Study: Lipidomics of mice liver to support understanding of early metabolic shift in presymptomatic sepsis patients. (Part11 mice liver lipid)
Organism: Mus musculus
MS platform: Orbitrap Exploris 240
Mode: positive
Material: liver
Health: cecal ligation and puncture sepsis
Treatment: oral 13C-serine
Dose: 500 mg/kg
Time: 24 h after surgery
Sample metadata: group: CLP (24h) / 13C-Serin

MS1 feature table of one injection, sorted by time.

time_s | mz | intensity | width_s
264 | 746.154 | 3.2e5 | 7
265 | 788.543 | 8.5e5 | 5
265 | 781.192 | 5.3e5 | 6
265 | 771.517 | 4.3e5 | 5
265 | 632.224 | 2.8e5 | 6
267 | 445.120 | 3.6e6 | 5
267 | 355.070 | 9.2e5 | 5
267 | 239.095 | 7.8e5 | 5
267 | 535.170 | 7.0e5 | 8
267 | 573.126 | 3.1e5 | 6
267 | 972.163 | 1.5e6 | 9
267 | 221.084 | 6.4e5 | 5
267 | 1028.226 | 3.9e5 | 9
267 | 1030.226 | 3.5e5 | 5
267 | 926.249 | 3.0e5 | 5
268 | 580.228 | 2.5e6 | 5
268 | 422.399 | 6.4e5 | 5
268 | 431.068 | 4.4e5 | 8
270 | 822.481 | 3.1e6 | 5
270 | 801.552 | 2.9e6 | 5
270 | 829.583 | 1.3e6 | 4
270 | 620.491 | 3.2e5 | 5
270 | 843.600 | 4.3e5 | 5
270 | 857.615 | 2.8e5 | 5
271 | 714.250 | 5.4e5 | 5
271 | 715.251 | 4.4e5 | 5
272 | 376.313 | 1.1e6 | 5
272 | 823.605 | 3.8e5 | 5
272 | 1029.226 | 3.3e5 | 9
272 | 202.078 | 2.4e6 | 5
272 | 751.619 | 1.0e6 | 5
272 | 203.086 | 5.0e5 | 5
272 | 633.092 | 4.1e5 | 5
272 | 1002.191 | 3.3e5 | 4
272 | 1001.195 | 3.2e5 | 5
273 | 299.062 | 1.4e6 | 5
273 | 297.082 | 9.5e5 | 5
273 | 654.210 | 8.9e5 | 5
273 | 613.112 | 7.2e5 | 4
273 | 836.200 | 6.7e5 | 5
274 | 626.180 | 3.6e5 | 5
274 | 778.210 | 4.7e5 | 6
275 | 554.442 | 1.6e6 | 5
275 | 779.212 | 4.1e5 | 5
275 | 658.439 | 3.4e5 | 4
275 | 799.141 | 3.0e5 | 7
277 | 806.243 | 1.2e6 | 5
277 | 743.174 | 7.2e5 | 6
277 | 490.233 | 4.5e5 | 5
278 | 783.166 | 5.2e5 | 7
278 | 653.124 | 3.6e5 | 7
282 | 580.228 | 2.0e6 | 3
284 | 297.082 | 2.7e6 | 5
284 | 503.107 | 4.0e6 | 4
284 | 285.010 | 3.2e6 | 5
284 | 778.110 | 3.2e6 | 6
284 | 778.351 | 3.1e6 | 6
284 | 520.139 | 2.2e6 | 4
285 | 268.978 | 3.5e6 | 4
285 | 817.259 | 3.3e6 | 5
285 | 802.246 | 3.3e6 | 5
285 | 519.139 | 2.8e6 | 6
285 | 227.448 | 2.4e6 | 5
286 | 761.209 | 2.4e6 | 5
286 | 447.118 | 2.3e6 | 8
286 | 227.022 | 1.6e6 | 7
286 | 225.043 | 4.0e6 | 5
286 | 779.156 | 3.2e6 | 5
287 | 357.067 | 1.2e6 | 4
288 | 802.158 | 1.5e6 | 3
288 | 702.213 | 2.9e6 | 14
289 | 698.498 | 9.2e5 | 3
289 | 912.196 | 8.6e5 | 5
289 | 630.194 | 4.3e5 | 8
290 | 580.228 | 9.6e5 | 3
290 | 557.152 | 6.8e5 | 3
291 | 555.196 | 1.2e6 | 5
291 | 838.559 | 1.1e6 | 5
291 | 751.619 | 7.6e5 | 5
291 | 376.314 | 5.5e5 | 5
291 | 573.126 | 1.1e6 | 5
291 | 818.590 | 3.4e5 | 5
292 | 828.553 | 1.2e6 | 9
294 | 727.142 | 3.3e5 | 3
294 | 767.135 | 3.1e5 | 7
295 | 745.154 | 4.1e6 | 5
295 | 783.109 | 3.3e6 | 5
295 | 804.226 | 1.5e6 | 5
295 | 818.238 | 9.0e5 | 5
295 | 764.108 | 3.0e5 | 3
295 | 788.196 | 8.6e5 | 6
295 | 764.145 | 7.7e5 | 4
295 | 836.958 | 3.1e5 | 5
297 | 801.160 | 6.5e5 | 5
297 | 730.245 | 4.9e5 | 10
297 | 554.174 | 3.2e5 | 13
297 | 696.484 | 3.1e5 | 3
297 | 864.231 | 7.2e5 | 13
297 | 645.476 | 5.1e5 | 5
298 | 282.905 | 4.2e5 | 71
299 | 519.139 | 2.8e6 | 5
299 | 624.255 | 7.7e5 | 5
299 | 625.256 | 5.3e5 | 5
300 | 754.538 | 3.0e6 | 7
300 | 503.108 | 1.4e6 | 6
300 | 686.181 | 5.0e5 | 5
301 | 878.569 | 1.2e6 | 6
301 | 786.507 | 5.9e5 | 5
303 | 818.242 | 9.0e5 | 5
303 | 596.223 | 3.8e5 | 10
304 | 804.554 | 3.3e6 | 8
305 | 865.232 | 5.9e5 | 12
305 | 912.197 | 3.4e5 | 5
305 | 566.213 | 9.2e5 | 5
305 | 973.164 | 9.0e5 | 8
305 | 972.164 | 8.7e5 | 9
305 | 469.365 | 8.0e5 | 5
305 | 448.391 | 3.1e5 | 6
306 | 429.373 | 1.0e6 | 5
306 | 822.146 | 5.6e5 | 5
307 | 772.549 | 2.6e6 | 6
307 | 590.481 | 3.2e5 | 5
309 | 535.170 | 1.8e6 | 5
309 | 552.197 | 1.1e6 | 6
309 | 517.160 | 2.9e5 | 5
310 | 778.538 | 2.2e6 | 6
311 | 926.249 | 1.4e6 | 5
311 | 788.544 | 7.9e5 | 7
314 | 714.214 | 1.3e6 | 5
314 | 678.531 | 3.7e5 | 7
314 | 669.155 | 3.1e6 | 5
314 | 707.112 | 6.4e5 | 5
314 | 802.536 | 4.5e5 | 7
314 | 728.230 | 4.1e5 | 5
314 | 691.138 | 2.8e5 | 4
316 | 738.304 | 9.0e5 | 5
316 | 788.196 | 8.1e5 | 6
316 | 789.197 | 7.4e5 | 5
317 | 745.154 | 9.7e5 | 5
317 | 798.563 | 4.8e5 | 7
317 | 706.210 | 2.8e5 | 16
318 | 818.241 | 2.6e6 | 6
318 | 701.559 | 5.4e5 | 7
318 | 674.165 | 4.0e5 | 6
318 | 612.200 | 1.9e6 | 7
319 | 462.147 | 9.3e5 | 7
319 | 790.559 | 6.8e5 | 7
320 | 808.512 | 1.8e6 | 7
320 | 836.522 | 4.2e5 | 8
320 | 730.245 | 5.4e5 | 20
322 | 926.250 | 9.3e5 | 7
323 | 745.261 | 3.8e5 | 28
323 | 554.176 | 2.8e5 | 41
324 | 703.214 | 1.9e6 | 20
324 | 371.101 | 1.3e6 | 7
324 | 927.251 | 9.4e5 | 5
324 | 299.062 | 7.7e5 | 5
324 | 954.241 | 7.5e5 | 6
324 | 577.126 | 5.6e5 | 6
324 | 268.979 | 3.9e5 | 3
324 | 940.229 | 2.2e6 | 6
324 | 355.070 | 2.2e6 | 5
324 | 712.291 | 1.7e6 | 5
324 | 968.260 | 1.3e6 | 5
324 | 727.305 | 1.1e6 | 4
324 | 671.184 | 1.1e6 | 5
324 | 805.266 | 9.0e5 | 12
324 | 672.179 | 8.1e5 | 5
324 | 955.242 | 8.0e5 | 5
324 | 697.254 | 6.9e5 | 5
324 | 933.126 | 6.1e5 | 5
324 | 934.128 | 6.1e5 | 5
324 | 918.151 | 4.7e5 | 5
324 | 917.149 | 4.0e5 | 5
324 | 685.259 | 3.8e5 | 5
324 | 214.918 | 3.6e5 | 73
325 | 726.305 | 1.2e6 | 5
325 | 691.172 | 1.2e6 | 6
325 | 445.120 | 1.1e6 | 11
325 | 203.086 | 9.4e5 | 5
325 | 684.454 | 4.9e5 | 5
325 | 684.256 | 4.2e5 | 6
325 | 578.127 | 3.7e5 | 5
325 | 519.138 | 3.5e5 | 5
325 | 711.269 | 3.5e5 | 6
326 | 762.508 | 7.2e5 | 7
326 | 372.102 | 4.4e5 | 5
326 | 818.281 | 3.8e5 | 9
326 | 350.892 | 3.7e5 | 48
326 | 1000.267 | 4.3e5 | 7
327 | 716.229 | 3.1e6 | 5
327 | 744.260 | 5.4e5 | 26
327 | 807.265 | 4.0e5 | 7
327 | 746.259 | 3.1e5 | 27
328 | 880.584 | 3.2e5 | 7
330 | 557.457 | 8.7e5 | 6
330 | 630.546 | 7.4e5 | 5
330 | 1028.226 | 2.9e5 | 6
331 | 754.538 | 1.5e6 | 7
331 | 599.504 | 9.9e5 | 6
331 | 897.481 | 6.2e5 | 6
331 | 743.194 | 5.4e5 | 6
331 | 973.164 | 4.9e5 | 6
331 | 972.164 | 4.7e5 | 7
332 | 818.242 | 3.0e6 | 5
332 | 859.533 | 1.4e6 | 6
332 | 881.515 | 1.1e6 | 6
332 | 746.154 | 9.0e5 | 5
332 | 747.152 | 6.9e5 | 6
332 | 742.196 | 6.3e5 | 7
332 | 833.296 | 5.8e5 | 11
332 | 788.196 | 4.4e5 | 5
332 | 727.142 | 3.8e5 | 5
332 | 903.498 | 3.2e5 | 7
332 | 804.227 | 3.3e6 | 5
332 | 767.136 | 2.8e6 | 5
332 | 783.110 | 2.7e6 | 5
332 | 745.154 | 1.1e6 | 5
332 | 741.195 | 7.5e5 | 7
332 | 789.196 | 3.9e5 | 5
333 | 517.903 | 6.2e5 | 5
336 | 768.554 | 8.9e5 | 7
337 | 788.269 | 1.1e6 | 6
337 | 738.507 | 1.1e6 | 7
337 | 926.252 | 7.8e5 | 7
339 | 612.200 | 3.3e6 | 7
339 | 878.161 | 6.5e5 | 5
339 | 640.231 | 3.9e5 | 7
339 | 968.260 | 2.6e6 | 7
339 | 954.243 | 1.5e6 | 7
339 | 933.126 | 9.1e5 | 6
339 | 877.160 | 6.7e5 | 6
339 | 917.144 | 6.2e5 | 7
339 | 918.148 | 6.1e5 | 6
339 | 434.762 | 3.0e5 | 3
340 | 852.552 | 4.0e6 | 6
340 | 774.564 | 1.5e6 | 6
340 | 868.525 | 9.7e5 | 5
340 | 914.523 | 6.4e5 | 7
340 | 920.540 | 4.2e5 | 6
340 | 808.579 | 3.7e5 | 7
340 | 982.509 | 3.5e5 | 5
340 | 719.288 | 3.1e5 | 2
340 | 672.164 | 3.0e5 | 12
341 | 885.549 | 1.2e6 | 7
341 | 625.519 | 7.8e5 | 6
341 | 907.531 | 8.6e5 | 7
341 | 742.537 | 4.2e5 | 5
341 | 755.558 | 3.3e5 | 5
342 | 784.516 | 1.1e6 | 6
342 | 698.500 | 5.1e5 | 5
342 | 754.565 | 4.4e5 | 5
342 | 787.523 | 4.2e5 | 7
343 | 762.507 | 3.8e6 | 7
343 | 923.498 | 5.6e5 | 7
343 | 834.292 | 5.3e5 | 6
343 | 802.535 | 3.9e5 | 6
343 | 733.548 | 3.9e5 | 10
343 | 812.523 | 8.8e5 | 6
343 | 832.294 | 7.8e5 | 7
343 | 818.283 | 4.1e5 | 12
343 | 299.062 | 3.2e5 | 7
343 | 835.532 | 2.8e5 | 7
344 | 202.078 | 2.9e6 | 8
344 | 801.161 | 8.1e5 | 5
344 | 203.086 | 4.9e5 | 10
344 | 858.130 | 4.7e5 | 5
345 | 864.231 | 2.3e6 | 6
345 | 714.214 | 2.1e6 | 7
345 | 878.248 | 7.5e5 | 5
345 | 752.521 | 3.0e5 | 7
345 | 802.163 | 7.5e5 | 5
345 | 728.231 | 4.6e5 | 8
345 | 859.128 | 4.2e5 | 5
346 | 857.129 | 5.8e5 | 5
346 | 557.457 | 3.7e5 | 8
347 | 669.156 | 6.3e5 | 9
347 | 707.112 | 3.5e5 | 7
349 | 910.218 | 3.4e5 | 9
349 | 954.244 | 1.9e6 | 7
349 | 933.127 | 1.5e6 | 7
349 | 917.149 | 1.1e6 | 7
349 | 939.211 | 5.5e5 | 5
349 | 738.507 | 3.6e5 | 7
349 | 938.211 | 3.5e5 | 6
350 | 689.560 | 9.9e5 | 8
350 | 788.269 | 6.2e5 | 7
350 | 877.160 | 5.2e5 | 7
350 | 350.892 | 2.9e5 | 18
351 | 224.128 | 9.3e5 | 79
351 | 668.263 | 5.5e5 | 6
351 | 355.070 | 5.2e5 | 6
351 | 647.144 | 4.9e5 | 6
351 | 669.263 | 3.9e5 | 5
351 | 627.148 | 3.0e5 | 5
352 | 371.101 | 3.3e6 | 6
352 | 445.120 | 1.0e6 | 7
353 | 804.265 | 1.0e6 | 6
353 | 832.294 | 5.6e5 | 6
353 | 640.231 | 4.1e5 | 5
353 | 878.575 | 1.2e6 | 6
353 | 833.297 | 5.1e5 | 6
353 | 861.549 | 3.3e5 | 7
354 | 792.553 | 3.8e6 | 7
357 | 783.110 | 1.8e6 | 7
357 | 818.241 | 1.2e6 | 6
357 | 767.135 | 8.0e5 | 7
357 | 745.154 | 5.4e5 | 6
357 | 788.197 | 3.1e5 | 5
358 | 804.226 | 2.0e6 | 7
358 | 768.136 | 6.4e5 | 7
358 | 769.134 | 5.2e5 | 6
358 | 746.153 | 4.4e5 | 7
358 | 747.151 | 4.2e5 | 7
358 | 593.158 | 2.8e6 | 6
358 | 808.225 | 2.8e5 | 6
360 | 972.163 | 5.8e5 | 6
360 | 557.456 | 3.2e5 | 7
360 | 1000.196 | 3.0e5 | 3
360 | 1000.266 | 2.8e5 | 7
361 | 1002.267 | 3.0e5 | 5
362 | 300.145 | 5.3e5 | 74
362 | 1001.195 | 3.2e5 | 4
363 | 810.504 | 1.8e6 | 7
363 | 795.513 | 3.9e5 | 2
363 | 564.074 | 3.5e5 | 2
364 | 778.536 | 3.0e6 | 6
364 | 730.245 | 2.6e6 | 4
364 | 856.585 | 2.3e6 | 7
364 | 802.536 | 1.6e6 | 5
364 | 844.527 | 1.6e6 | 6
364 | 744.260 | 7.8e5 | 6
364 | 832.487 | 5.0e5 | 5
364 | 360.363 | 4.9e5 | 74
364 | 690.181 | 4.6e5 | 3
364 | 818.513 | 4.4e5 | 3
364 | 563.074 | 4.2e5 | 3
364 | 818.569 | 2.2e6 | 10
364 | 723.142 | 1.9e6 | 5
367 | 738.507 | 2.2e6 | 7
367 | 227.022 | 1.4e6 | 7
367 | 876.265 | 1.4e6 | 8
368 | 835.231 | 2.0e6 | 8
368 | 836.229 | 1.7e6 | 4
368 | 227.451 | 1.5e6 | 5
368 | 213.059 | 1.4e6 | 7
368 | 819.574 | 1.3e6 | 6
368 | 853.357 | 3.7e6 | 7
368 | 891.276 | 3.4e6 | 7
368 | 445.120 | 3.3e6 | 7
368 | 853.165 | 3.3e6 | 8
368 | 225.043 | 2.8e6 | 7
368 | 901.261 | 2.0e6 | 5
368 | 851.419 | 2.0e6 | 6
368 | 213.315 | 9.8e5 | 7
369 | 864.266 | 3.6e6 | 8
369 | 285.010 | 3.6e6 | 5
369 | 851.113 | 3.6e6 | 7
369 | 851.389 | 3.0e6 | 7
369 | 223.064 | 2.6e6 | 5
369 | 308.026 | 2.2e6 | 7
369 | 213.065 | 1.8e6 | 7
369 | 248.059 | 1.7e6 | 7
369 | 212.559 | 1.6e6 | 7
369 | 281.051 | 1.4e6 | 7
370 | 212.566 | 2.7e6 | 7
370 | 429.089 | 2.6e6 | 5
370 | 858.202 | 2.4e6 | 6
370 | 212.816 | 1.7e6 | 7
370 | 884.279 | 2.4e6 | 8
370 | 227.448 | 8.6e5 | 5
371 | 857.202 | 2.7e6 | 8
371 | 876.179 | 1.4e6 | 4
371 | 762.507 | 1.8e6 | 6
373 | 564.251 | 2.2e6 | 5
373 | 214.918 | 5.8e5 | 5
373 | 610.189 | 7.8e5 | 6
374 | 654.246 | 1.0e6 | 5
375 | 519.139 | 1.8e6 | 8
375 | 611.188 | 6.2e5 | 4
375 | 609.188 | 1.4e6 | 5
375 | 758.278 | 1.2e6 | 7
375 | 582.473 | 7.2e5 | 7
375 | 655.247 | 7.1e5 | 5
377 | 707.169 | 2.9e6 | 7
377 | 563.074 | 1.3e6 | 7
377 | 802.547 | 1.0e6 | 6
377 | 716.231 | 7.3e5 | 7
377 | 828.553 | 6.0e5 | 8
377 | 751.583 | 5.3e5 | 5
377 | 728.232 | 1.5e6 | 5
377 | 867.523 | 1.1e6 | 8
377 | 835.536 | 6.9e5 | 6
377 | 475.004 | 5.9e5 | 5
377 | 996.479 | 4.7e5 | 5
377 | 1002.501 | 4.2e5 | 6
377 | 727.231 | 3.5e5 | 7
377 | 526.431 | 2.9e5 | 25
378 | 579.105 | 1.5e6 | 6
378 | 793.561 | 8.9e5 | 6
